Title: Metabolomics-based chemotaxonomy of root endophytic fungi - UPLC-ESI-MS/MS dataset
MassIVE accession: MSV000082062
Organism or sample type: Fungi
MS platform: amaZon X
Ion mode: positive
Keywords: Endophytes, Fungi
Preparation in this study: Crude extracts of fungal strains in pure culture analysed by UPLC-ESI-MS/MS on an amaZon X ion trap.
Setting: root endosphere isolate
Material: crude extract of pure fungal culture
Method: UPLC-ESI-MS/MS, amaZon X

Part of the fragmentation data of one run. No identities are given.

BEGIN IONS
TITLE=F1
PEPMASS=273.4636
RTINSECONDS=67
145.9907 26
159.1519 18
175.0406 40
200.1779 17
201.0185 16
212.0118 17
227.1506 68
242.0285 52
255.0543 100
256.0515 28
END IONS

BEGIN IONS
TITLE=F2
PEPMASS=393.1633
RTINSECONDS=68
148.9995 28
223.0175 17
251.1337 19
267.1229 30
268.1110 100
279.0131 17
323.2182 18
335.2238 16
373.1294 17
376.3264 19
END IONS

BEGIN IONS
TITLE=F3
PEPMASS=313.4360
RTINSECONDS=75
105.0842 50
109.0901 48
123.1568 70
177.1093 44
185.0226 43
220.2405 47
227.0531 52
239.1400 100
295.0425 78
295.2907 55
END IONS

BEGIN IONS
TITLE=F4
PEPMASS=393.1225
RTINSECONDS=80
148.9673 43
167.0480 21
267.1390 36
268.1273 100
269.1507 45
279.0052 33
335.2249 36
373.1628 15
376.3018 38
377.1273 25
END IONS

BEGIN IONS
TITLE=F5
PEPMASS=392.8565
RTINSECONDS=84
149.0031 53
199.0654 19
267.2111 25
268.1162 100
269.1448 35
278.9484 22
279.1720 20
335.1771 22
375.8326 19
376.1675 27
END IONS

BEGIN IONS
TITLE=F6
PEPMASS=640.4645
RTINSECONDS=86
196.0576 59
214.0579 100
456.8355 28
528.2324 39
538.8669 34
569.0258 29
600.8899 38
621.2451 41
623.1552 55
623.4191 30
END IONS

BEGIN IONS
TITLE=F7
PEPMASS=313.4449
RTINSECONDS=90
123.0897 57
125.0809 29
239.2214 40
263.9289 31
271.1207 30
276.0839 28
277.2403 30
284.9798 41
294.2703 43
296.3373 100
END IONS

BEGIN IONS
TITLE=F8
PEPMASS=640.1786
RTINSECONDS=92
196.1061 100
310.0271 53
347.8977 37
447.4294 48
505.7959 50
579.9406 45
592.8989 35
612.2848 35
615.4310 38
623.0868 46
END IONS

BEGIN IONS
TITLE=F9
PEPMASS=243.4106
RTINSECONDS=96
123.1103 100
124.1465 23
135.0800 25
167.9592 13
184.1858 83
186.1762 17
200.1784 13
201.7718 26
214.0531 38
215.1202 18
END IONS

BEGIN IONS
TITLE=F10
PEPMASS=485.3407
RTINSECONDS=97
302.1501 100
336.0495 16
344.1780 20
426.0540 16
438.1121 22
443.0563 20
453.9789 18
464.9497 14
465.8863 15
469.4625 18
END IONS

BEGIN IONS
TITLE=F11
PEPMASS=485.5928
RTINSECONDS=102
302.1415 100
303.1002 30
308.0407 26
406.1156 27
424.1356 27
437.9282 22
439.7988 23
466.9976 30
467.9303 23
470.3030 28
END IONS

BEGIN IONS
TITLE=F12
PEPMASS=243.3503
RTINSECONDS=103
102.1273 100
123.1325 35
128.0826 18
171.2022 9
183.9281 22
187.2406 12
205.0530 11
215.0811 33
223.0220 12
225.9944 8
END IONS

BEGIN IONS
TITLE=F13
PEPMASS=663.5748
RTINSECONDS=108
335.0899 7
495.2454 9
496.2525 39
551.2993 100
552.2922 15
553.2897 18
607.2711 75
608.1451 11
608.3594 8
610.6790 7
END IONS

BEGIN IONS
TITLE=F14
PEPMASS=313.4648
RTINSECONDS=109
109.0753 72
123.1248 46
168.9906 70
257.0725 49
273.1786 63
279.9960 46
291.8033 61
294.8341 47
296.2110 100
309.9907 87
END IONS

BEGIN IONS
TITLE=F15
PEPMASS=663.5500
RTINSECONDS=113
495.1953 34
496.1875 23
551.2841 100
551.5778 18
552.2706 30
572.3269 13
585.8030 13
607.3398 80
608.3194 15
616.7763 18
END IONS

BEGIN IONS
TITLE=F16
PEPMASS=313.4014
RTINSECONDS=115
109.0694 98
123.0186 100
125.0834 55
145.1295 93
187.2094 47
219.0940 86
266.0575 47
273.9910 47
284.1610 48
296.2473 100
END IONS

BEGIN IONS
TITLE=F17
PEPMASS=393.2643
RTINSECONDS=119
134.1312 16
199.1172 23
209.1344 18
227.1467 19
267.1102 24
268.1137 100
269.1260 15
335.0897 16
337.2065 14
376.3290 20
END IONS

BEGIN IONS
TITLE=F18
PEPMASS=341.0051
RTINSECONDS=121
247.1582 62
265.2340 90
304.0533 54
311.0511 100
322.0767 68
322.8229 59
323.2781 66
324.0573 68
324.2294 62
325.2545 80
END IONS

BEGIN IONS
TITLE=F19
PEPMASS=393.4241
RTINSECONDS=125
251.1644 21
252.0943 22
264.9267 24
267.1291 32
268.1095 100
269.1784 53
322.2108 31
335.0296 30
374.0217 23
376.3169 24
END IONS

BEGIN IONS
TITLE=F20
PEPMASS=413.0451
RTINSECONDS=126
301.1157 57
324.1006 100
336.1484 93
341.1469 61
366.8763 64
377.1170 51
391.9613 64
393.2279 62
393.8055 55
399.7759 54
END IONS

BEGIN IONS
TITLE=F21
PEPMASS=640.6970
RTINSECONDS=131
196.0274 100
214.1331 81
335.0770 50
510.1267 47
524.9597 46
557.6779 43
593.9269 76
594.8167 79
622.2322 44
631.2894 45
END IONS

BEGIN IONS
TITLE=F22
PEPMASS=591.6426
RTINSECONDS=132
239.0530 20
311.9749 22
332.0425 22
334.1294 100
335.1352 30
336.1285 33
488.1475 20
546.7407 22
547.0215 22
554.0121 21
END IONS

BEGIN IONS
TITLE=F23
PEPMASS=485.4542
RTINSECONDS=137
302.1291 100
303.1584 50
336.1019 14
351.0389 12
369.4280 9
413.3999 9
424.3108 9
449.4618 10
454.2094 11
466.9035 18
END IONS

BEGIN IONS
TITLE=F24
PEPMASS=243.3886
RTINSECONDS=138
102.0771 100
123.1442 65
128.0664 7
131.1157 4
182.9891 7
184.0880 6
186.1255 4
215.9615 4
223.2406 4
231.7723 3
END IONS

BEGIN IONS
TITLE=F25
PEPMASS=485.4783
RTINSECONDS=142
184.1285 13
302.1346 100
303.1287 23
304.2250 6
333.9761 5
385.2405 7
424.2983 8
425.2745 5
438.1094 5
442.1832 8
END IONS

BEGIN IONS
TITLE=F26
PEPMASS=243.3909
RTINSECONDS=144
102.1207 100
103.0305 4
123.1143 32
128.0885 3
135.0529 3
156.0843 3
185.1151 3
199.0531 4
215.0751 8
222.9710 3
END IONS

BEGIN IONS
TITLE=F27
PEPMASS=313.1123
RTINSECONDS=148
133.1290 48
219.0226 50
257.1630 69
267.3037 75
272.1353 46
279.0548 57
282.8046 46
293.0209 78
293.9562 52
295.2130 100
END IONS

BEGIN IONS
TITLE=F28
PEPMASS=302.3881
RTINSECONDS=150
102.1183 100
224.8969 38
241.1643 32
242.9960 39
257.7718 21
265.2091 30
282.9907 25
284.1248 23
285.1726 21
297.9592 20
END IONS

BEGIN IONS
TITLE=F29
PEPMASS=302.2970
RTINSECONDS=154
156.8679 100
169.1083 45
244.2406 62
247.0570 62
256.9599 36
272.0602 50
273.0842 60
278.7224 60
284.2098 45
284.8384 48
END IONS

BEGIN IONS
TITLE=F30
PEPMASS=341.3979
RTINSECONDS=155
161.8654 23
209.0731 32
266.2150 27
282.2249 25
296.1155 22
305.0843 24
305.8766 27
322.0770 100
323.0552 36
325.0123 56
END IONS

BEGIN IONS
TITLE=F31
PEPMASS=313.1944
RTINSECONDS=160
103.1109 77
111.0837 90
199.9283 100
230.8968 76
232.9594 76
253.0629 83
294.0574 90
296.2185 73
307.1166 95
310.7326 93
END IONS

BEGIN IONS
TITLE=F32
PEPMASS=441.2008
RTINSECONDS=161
258.1039 100
312.1411 72
318.0531 49
337.1154 53
338.1156 54
363.9593 56
393.9999 54
422.1996 84
422.9696 91
423.2375 57
END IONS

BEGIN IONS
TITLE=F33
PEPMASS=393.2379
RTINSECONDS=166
149.0350 33
199.0509 25
227.2020 23
238.0391 27
267.0828 25
268.1194 100
269.1483 47
335.1481 70
374.3217 24
376.2764 69
END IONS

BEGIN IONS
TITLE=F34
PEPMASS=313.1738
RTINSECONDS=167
109.0752 87
143.0841 87
240.0714 72
253.0759 81
277.0412 83
293.0715 79
294.9330 100
295.9418 77
296.8976 97
310.8962 75
END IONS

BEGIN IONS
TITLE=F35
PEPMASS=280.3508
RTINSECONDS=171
161.0991 26
176.1036 17
177.0741 34
179.0878 22
187.0777 58
202.0455 43
205.0595 43
208.0484 100
220.0432 21
248.0190 22
END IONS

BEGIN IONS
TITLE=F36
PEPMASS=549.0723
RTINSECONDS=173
438.0601 47
439.0346 100
440.0214 21
503.0032 7
505.0453 7
520.0362 6
521.0236 11
529.9814 13
531.0048 36
531.9890 18
END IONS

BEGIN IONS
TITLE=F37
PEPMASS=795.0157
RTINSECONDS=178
487.0487 3
502.0681 7
518.9260 3
520.0160 9
529.9888 21
531.0162 5
546.0459 8
546.9662 3
548.0033 100
549.0018 19
END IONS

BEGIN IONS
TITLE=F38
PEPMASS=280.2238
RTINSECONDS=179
159.0605 25
161.0862 36
177.0129 34
179.0413 36
187.0496 73
202.0571 53
205.0560 65
208.0603 100
220.0402 27
248.0082 29
END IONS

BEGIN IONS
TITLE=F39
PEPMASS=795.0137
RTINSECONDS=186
502.0272 7
505.0735 4
519.9821 7
530.0132 21
530.9961 4
546.0579 7
548.0168 100
549.0202 18
567.9301 4
568.9452 3
END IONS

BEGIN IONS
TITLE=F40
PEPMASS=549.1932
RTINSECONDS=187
437.9886 52
439.0498 100
440.0273 27
505.9081 6
513.0474 6
519.9597 8
520.9994 15
530.0173 12
530.9695 34
531.9833 14
END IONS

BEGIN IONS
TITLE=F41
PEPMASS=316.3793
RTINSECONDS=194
103.0466 15
123.0794 100
124.0880 13
170.1019 26
235.0844 14
270.1799 13
283.9595 15
296.3264 28
298.8652 18
299.1970 17
END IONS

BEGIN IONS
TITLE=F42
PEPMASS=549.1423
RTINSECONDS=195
438.0720 79
439.0445 100
484.1212 40
489.8978 59
514.5839 39
530.1599 54
530.6167 35
531.0331 69
533.2520 38
544.5546 35
END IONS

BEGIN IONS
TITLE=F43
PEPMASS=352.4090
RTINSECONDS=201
147.0838 10
161.0650 9
187.0410 10
189.0628 37
202.0520 9
208.0551 31
220.1336 9
248.0170 100
249.0421 17
280.0219 7
END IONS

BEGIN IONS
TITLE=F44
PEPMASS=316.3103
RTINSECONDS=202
102.1361 25
123.0891 31
198.1669 100
269.0795 28
272.8972 19
286.9248 24
296.2396 20
297.1121 45
298.0038 34
299.1381 56
END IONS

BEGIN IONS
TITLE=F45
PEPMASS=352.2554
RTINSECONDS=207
176.9873 13
189.0049 33
208.0026 38
220.0554 21
224.0345 21
248.0087 100
248.9900 14
278.8286 14
280.0296 12
334.0869 39
END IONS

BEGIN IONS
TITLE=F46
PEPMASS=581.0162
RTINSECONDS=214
213.0101 4
228.0575 6
254.0190 17
270.0625 5
271.0409 5
272.0331 34
300.9801 6
302.0276 100
303.0081 19
335.0777 12
END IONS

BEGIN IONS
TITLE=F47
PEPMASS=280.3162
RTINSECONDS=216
159.0973 25
176.0829 27
177.0397 65
179.0226 57
186.9987 87
202.0329 54
203.9760 25
205.0139 53
208.0658 100
261.0948 26
END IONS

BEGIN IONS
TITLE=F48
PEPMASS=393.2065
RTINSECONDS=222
148.9955 9
216.0017 30
268.1969 24
300.0555 100
301.0604 21
332.9880 12
343.0926 12
361.0518 21
362.0897 6
375.0753 38
END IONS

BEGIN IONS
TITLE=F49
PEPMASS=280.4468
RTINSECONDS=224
161.0752 37
177.0315 73
179.0475 100
187.0168 59
202.0379 42
205.1264 50
208.0912 66
220.0933 31
261.0648 75
262.1139 64
END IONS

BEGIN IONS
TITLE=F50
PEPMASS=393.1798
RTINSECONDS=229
134.0951 24
149.0081 38
267.0680 40
268.0757 99
300.0883 100
333.1446 44
334.1044 27
361.0502 38
374.1014 48
376.0962 29
END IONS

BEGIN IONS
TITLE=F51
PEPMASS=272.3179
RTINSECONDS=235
171.1156 20
199.8358 27
200.1811 22
212.9649 39
225.9677 27
227.0844 30
251.9722 25
253.0502 56
254.1200 100
255.1328 41
END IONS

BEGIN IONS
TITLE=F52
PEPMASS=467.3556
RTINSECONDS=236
379.2898 31
408.1229 56
423.0314 52
428.0791 94
431.0874 31
448.1466 76
449.0617 81
450.0536 100
451.1158 46
451.2711 32
END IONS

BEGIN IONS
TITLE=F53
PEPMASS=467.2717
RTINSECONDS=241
335.9442 40
407.1093 67
408.1254 45
421.0609 41
423.2623 40
434.1105 45
435.9925 42
448.2444 71
449.3336 100
450.2560 85
END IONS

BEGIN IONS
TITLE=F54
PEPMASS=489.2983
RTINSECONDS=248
145.1075 40
177.1105 79
189.1128 63
215.0466 58
239.0673 38
251.1196 82
283.0865 37
383.1852 53
401.2371 94
445.1823 100
END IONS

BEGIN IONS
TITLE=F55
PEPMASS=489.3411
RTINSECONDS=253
177.0657 59
239.0608 32
295.0713 46
429.1045 81
444.2470 35
445.2244 100
446.2362 45
469.9616 38
471.0913 55
472.1072 56
END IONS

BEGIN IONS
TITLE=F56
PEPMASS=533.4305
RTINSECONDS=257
177.0485 81
215.0405 33
239.1104 50
251.0358 55
295.0870 47
383.1480 43
445.0970 57
446.2770 32
489.1880 100
515.2543 47
END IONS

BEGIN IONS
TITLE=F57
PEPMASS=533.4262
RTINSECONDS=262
171.0572 54
177.0621 73
214.9506 38
277.0575 42
283.1173 53
472.0962 42
489.1796 100
514.1133 42
515.0108 57
515.3515 37
END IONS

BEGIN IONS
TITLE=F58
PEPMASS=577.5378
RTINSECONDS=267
177.0586 81
189.0525 43
215.0518 58
221.0072 47
239.1397 37
283.1151 54
295.1796 37
335.0493 34
519.9484 44
533.2277 100
END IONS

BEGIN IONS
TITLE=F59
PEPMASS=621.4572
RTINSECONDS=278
239.0365 33
283.1755 30
339.1176 36
452.9195 34
533.1385 38
577.1497 55
601.9935 100
603.0673 67
603.9828 52
604.9233 33
END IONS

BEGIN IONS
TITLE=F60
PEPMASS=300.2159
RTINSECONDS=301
217.0526 47
231.0407 20
239.0654 100
257.1162 46
258.0564 26
259.0950 27
263.0670 56
265.9702 33
280.0276 95
281.0880 63
END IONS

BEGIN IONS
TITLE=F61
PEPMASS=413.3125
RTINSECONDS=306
275.1578 10
317.1580 20
335.1280 19
349.1194 14
355.0884 10
377.1029 19
394.1469 12
395.1251 100
396.1450 20
397.0801 10
END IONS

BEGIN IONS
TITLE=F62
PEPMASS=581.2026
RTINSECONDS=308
249.0792 18
286.9916 13
301.0617 61
302.0713 42
303.0737 45
304.9857 13
562.1705 32
563.1570 100
563.9283 33
564.1923 29
END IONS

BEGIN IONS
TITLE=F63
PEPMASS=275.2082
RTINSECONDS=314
147.0395 100
161.0873 42
173.1052 35
177.0295 37
201.0234 43
213.1001 45
229.0972 52
231.0859 21
255.0322 44
257.0773 92
END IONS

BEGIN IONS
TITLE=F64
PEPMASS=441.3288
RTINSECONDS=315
339.0316 20
381.0255 18
383.0458 24
396.1079 17
406.0517 15
411.1144 13
422.1807 51
423.1362 100
424.1436 40
425.0892 22
END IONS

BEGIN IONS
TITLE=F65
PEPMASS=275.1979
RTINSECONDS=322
212.9019 21
213.1050 51
227.0473 27
229.0945 43
231.0166 59
241.1468 24
245.0499 20
255.0584 82
255.9942 24
257.0897 100
END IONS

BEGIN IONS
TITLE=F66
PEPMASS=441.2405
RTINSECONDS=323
381.1770 17
382.0861 27
383.0394 25
397.1388 16
405.0763 16
421.1553 44
422.1882 40
423.1562 100
424.1086 24
425.1715 16
END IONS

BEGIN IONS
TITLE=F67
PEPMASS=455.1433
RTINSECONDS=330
329.1309 5
336.9963 5
353.1167 5
355.1025 100
356.0680 17
395.1105 5
435.0823 9
436.1423 5
437.0991 23
438.1124 5
END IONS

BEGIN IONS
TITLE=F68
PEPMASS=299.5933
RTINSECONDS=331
197.1082 10
238.1450 8
239.0776 17
253.0919 29
255.1196 24
257.0698 41
258.1235 9
263.1058 7
281.1017 100
282.0520 25
END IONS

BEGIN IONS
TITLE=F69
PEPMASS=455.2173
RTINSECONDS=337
355.1193 70
393.1436 23
409.1601 29
417.1740 29
419.1207 25
435.1962 78
436.1147 33
437.1110 100
438.1027 47
439.1347 56
END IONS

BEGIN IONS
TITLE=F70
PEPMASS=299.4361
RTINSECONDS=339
211.1487 18
239.0657 38
240.0308 7
253.1607 10
255.0737 13
256.0176 8
257.0958 26
280.1113 7
281.0979 100
282.0964 11
END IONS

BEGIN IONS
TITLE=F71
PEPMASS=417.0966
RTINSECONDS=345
303.1326 46
319.1398 32
321.1588 68
335.1177 44
363.1537 48
381.1479 100
397.1480 76
398.2065 36
399.1837 77
400.1466 33
END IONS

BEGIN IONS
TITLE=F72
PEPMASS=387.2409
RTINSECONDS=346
287.0605 9
309.1339 14
327.1176 20
329.0697 13
345.1017 6
351.1160 14
367.1201 10
368.1106 6
369.1155 100
370.1161 17
END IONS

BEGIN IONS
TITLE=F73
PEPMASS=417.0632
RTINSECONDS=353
271.1144 6
291.1081 16
301.1486 6
329.1177 52
330.1172 16
379.1471 17
381.1717 9
397.1391 100
398.1544 30
399.1624 20
END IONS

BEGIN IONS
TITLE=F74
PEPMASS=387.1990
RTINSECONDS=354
227.1304 17
309.0706 17
321.2057 16
327.1135 30
329.0723 19
349.1960 29
351.1214 17
367.1463 100
368.1204 24
369.1509 77
END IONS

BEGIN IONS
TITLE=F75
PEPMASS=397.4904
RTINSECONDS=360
273.0779 17
301.1513 13
315.1276 100
319.0930 15
337.1052 23
351.1725 15
361.1764 33
378.1175 14
379.1064 83
380.1176 18
END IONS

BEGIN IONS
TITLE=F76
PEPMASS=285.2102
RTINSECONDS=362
197.0543 46
223.0835 55
225.1575 42
227.1487 90
239.1626 93
241.0467 78
243.1261 36
265.0570 72
266.0783 27
267.0687 100
END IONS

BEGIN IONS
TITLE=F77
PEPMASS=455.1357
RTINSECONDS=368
285.0964 100
286.0936 15
337.1066 8
355.1101 22
393.1652 7
435.1117 26
436.1502 11
437.1097 32
438.1753 11
439.1065 7
END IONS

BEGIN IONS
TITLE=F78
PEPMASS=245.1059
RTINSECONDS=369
155.0755 13
173.0493 100
174.0131 14
185.0343 15
199.1375 41
201.0862 95
209.1013 77
215.0920 37
225.0684 63
227.1054 94
END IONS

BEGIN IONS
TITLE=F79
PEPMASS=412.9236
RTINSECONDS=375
227.0774 20
271.1079 19
297.1762 25
351.1132 19
369.1074 94
370.1259 27
377.1180 40
393.1771 82
394.1382 36
395.1650 100
END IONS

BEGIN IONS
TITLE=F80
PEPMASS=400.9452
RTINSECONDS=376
243.1055 15
297.0816 15
321.0940 14
337.1687 15
339.1433 15
363.1407 19
365.1719 23
381.1507 100
382.1442 23
383.1641 60
END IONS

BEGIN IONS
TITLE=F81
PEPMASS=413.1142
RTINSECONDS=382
335.0976 11
351.1171 10
353.0755 12
369.1330 100
370.0557 21
377.1538 12
393.1169 50
394.0981 21
395.1273 79
396.1203 20
END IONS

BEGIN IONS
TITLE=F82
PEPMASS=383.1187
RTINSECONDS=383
295.1220 20
303.1193 19
321.1460 31
323.1034 22
335.1154 18
345.1265 21
347.1833 20
363.1789 98
364.1343 20
365.1498 100
END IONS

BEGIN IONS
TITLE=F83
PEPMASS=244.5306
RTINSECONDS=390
197.0916 8
199.1386 8
201.0798 18
209.1602 6
215.1095 100
216.1267 17
225.0730 26
226.0420 4
227.1009 13
END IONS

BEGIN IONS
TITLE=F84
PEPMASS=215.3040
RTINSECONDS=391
144.9277 3
157.0749 15
159.1780 8
169.0308 4
171.1310 6
171.9594 3
182.0708 5
186.9995 3
195.1143 5
197.0889 100
END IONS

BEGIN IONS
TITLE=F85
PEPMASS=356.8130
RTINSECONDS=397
201.1130 31
209.1033 21
227.0897 40
243.0794 13
245.1204 100
297.1349 17
315.1157 16
319.1252 14
337.1329 24
339.1205 17
END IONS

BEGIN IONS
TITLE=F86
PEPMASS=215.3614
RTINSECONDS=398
155.1242 8
156.9370 7
157.1048 14
159.0845 5
169.0223 5
171.1279 10
183.0220 6
197.1465 100
205.0218 12
205.9903 11
END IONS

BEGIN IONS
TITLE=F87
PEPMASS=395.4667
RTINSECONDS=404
243.0906 17
331.1863 23
333.1724 21
335.1512 16
337.1260 31
349.1523 26
351.1382 14
359.1745 27
377.1310 100
378.1214 29
END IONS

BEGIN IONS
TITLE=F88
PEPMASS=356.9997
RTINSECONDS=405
243.1000 12
245.1328 6
258.0908 19
291.1590 4
295.0788 7
309.1094 7
319.0769 15
337.0963 100
338.0934 17
339.1321 11
END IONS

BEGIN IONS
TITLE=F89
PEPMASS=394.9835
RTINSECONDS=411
293.0348 28
317.1589 21
335.1168 46
337.1595 27
349.1943 34
359.1817 28
367.1846 32
375.1481 49
377.1669 100
378.1172 74
END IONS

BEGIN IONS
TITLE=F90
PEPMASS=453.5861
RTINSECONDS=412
205.0249 47
285.0728 96
295.0483 38
301.0995 26
302.0906 64
303.1650 34
353.1002 24
409.1328 28
435.1418 100
437.2264 62
END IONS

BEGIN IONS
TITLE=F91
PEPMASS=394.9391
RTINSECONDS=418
243.1015 62
291.1450 19
293.1225 34
331.1403 34
333.2046 27
335.1189 31
349.1613 53
359.1478 34
377.1786 100
378.1243 39
END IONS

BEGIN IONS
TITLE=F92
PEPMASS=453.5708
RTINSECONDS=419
285.0983 55
302.1294 18
377.1398 78
378.1561 16
395.1231 53
396.1196 16
417.1679 23
435.1804 100
436.1230 28
437.1535 20
END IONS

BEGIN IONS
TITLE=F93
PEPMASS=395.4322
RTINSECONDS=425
243.1364 29
291.1705 22
331.2059 21
333.1739 22
335.1635 26
337.1350 28
349.1451 51
359.1566 27
377.1292 100
378.1218 22
END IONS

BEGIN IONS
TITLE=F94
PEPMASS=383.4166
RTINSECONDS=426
223.1201 58
245.1384 21
283.1513 57
305.1580 24
307.1321 21
323.1288 25
325.1445 63
347.1697 24
365.1493 100
366.1501 25
END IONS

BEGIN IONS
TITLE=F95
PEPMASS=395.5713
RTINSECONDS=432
243.1064 23
291.1205 17
331.1943 23
333.1618 18
335.1089 18
337.1588 38
349.1494 46
359.1349 24
377.1642 100
378.1678 21
END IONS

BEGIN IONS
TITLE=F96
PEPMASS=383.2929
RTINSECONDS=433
223.1321 76
261.1294 20
283.1540 87
305.1480 28
307.1598 28
323.1682 22
325.1452 88
347.1655 23
363.1349 33
365.1353 100
END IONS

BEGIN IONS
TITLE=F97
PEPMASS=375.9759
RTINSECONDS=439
313.1595 20
315.1407 46
317.1425 31
329.1604 73
331.1642 30
333.1475 31
347.1471 49
357.1541 100
358.1088 32
359.1313 33
END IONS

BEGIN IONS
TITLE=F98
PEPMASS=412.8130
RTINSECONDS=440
227.1086 23
333.2184 25
349.1631 44
351.1485 23
365.1821 30
375.1806 46
377.1456 32
393.1710 100
394.1497 24
395.1574 67
END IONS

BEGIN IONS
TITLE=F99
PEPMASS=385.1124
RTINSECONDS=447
203.1469 6
243.1213 6
321.2180 10
325.1279 9
337.2241 14
339.2018 11
349.1180 20
365.1491 10
367.2160 100
368.2172 24
END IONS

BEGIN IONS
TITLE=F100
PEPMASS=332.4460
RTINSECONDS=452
261.0548 3
267.1870 3
285.2534 14
287.1515 5
289.1025 5
298.1312 3
303.2104 5
313.1621 17
314.2146 100
315.2163 22
END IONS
